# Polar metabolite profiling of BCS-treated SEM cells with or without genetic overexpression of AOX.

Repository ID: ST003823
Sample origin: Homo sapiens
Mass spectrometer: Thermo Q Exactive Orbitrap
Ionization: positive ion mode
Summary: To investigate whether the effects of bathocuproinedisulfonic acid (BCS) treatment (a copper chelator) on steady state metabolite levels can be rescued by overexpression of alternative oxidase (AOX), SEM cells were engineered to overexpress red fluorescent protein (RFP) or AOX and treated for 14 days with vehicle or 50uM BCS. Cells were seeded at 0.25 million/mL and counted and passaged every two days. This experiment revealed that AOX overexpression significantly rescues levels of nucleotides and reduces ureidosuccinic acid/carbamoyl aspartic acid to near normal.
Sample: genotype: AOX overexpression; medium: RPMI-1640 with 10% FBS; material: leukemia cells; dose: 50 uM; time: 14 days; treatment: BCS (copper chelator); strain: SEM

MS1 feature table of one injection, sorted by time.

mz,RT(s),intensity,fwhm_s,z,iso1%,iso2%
732.796,1106,4.8e4,6,-,-,-
228.231,1106,3.8e4,98,-,-,-
334.872,1107,4.5e5,11,-,-,-
224.912,1107,3.5e5,11,-,-,-
312.891,1107,2.0e5,11,-,-,-
480.854,1107,1.7e5,12,-,-,-
330.875,1107,1.6e5,11,-,-,-
268.901,1107,1.5e5,9,-,-,-
186.918,1107,1.4e5,11,-,-,-
524.818,1107,1.3e5,15,-,-,-
228.909,1107,1.2e5,11,-,-,-
652.761,1107,1.1e5,11,-,-,-
144.921,1107,9.6e4,9,-,-,-
690.713,1107,9.2e4,9,-,-,-
396.871,1107,9.1e4,11,-,-,-
336.870,1107,5.0e4,6,-,-,-
730.735,1107,4.8e4,8,-,-,-
170.117,1107,4.4e4,100,-,-,-
363.170,1107,4.4e4,97,-,-,-
664.787,1107,4.3e4,8,-,-,-
136.039,1107,3.9e4,14,-,-,-
580.809,1107,3.9e4,9,-,-,-
412.820,1109,3.6e5,8,-,-,-
478.792,1109,3.0e5,9,-,-,-
518.785,1109,1.7e5,8,-,-,-
584.755,1109,1.5e5,8,-,-,-
434.827,1109,1.4e5,9,-,-,-
456.810,1109,1.2e5,9,-,-,-
562.773,1109,8.6e4,9,-,-,-
374.825,1109,7.4e4,9,-,-,-
624.770,1109,7.1e4,6,-,-,-
518.809,1109,7.0e4,11,-,-,-
646.753,1109,6.6e4,8,-,-,-
196.937,1109,6.6e4,9,-,-,-
540.793,1109,5.9e4,9,-,-,-
624.744,1109,5.5e4,9,-,-,-
414.818,1109,5.4e4,6,-,-,-
372.827,1110,5.6e5,9,-,-,-
350.846,1110,2.7e5,11,-,-,-
494.766,1110,1.8e5,9,-,-,-
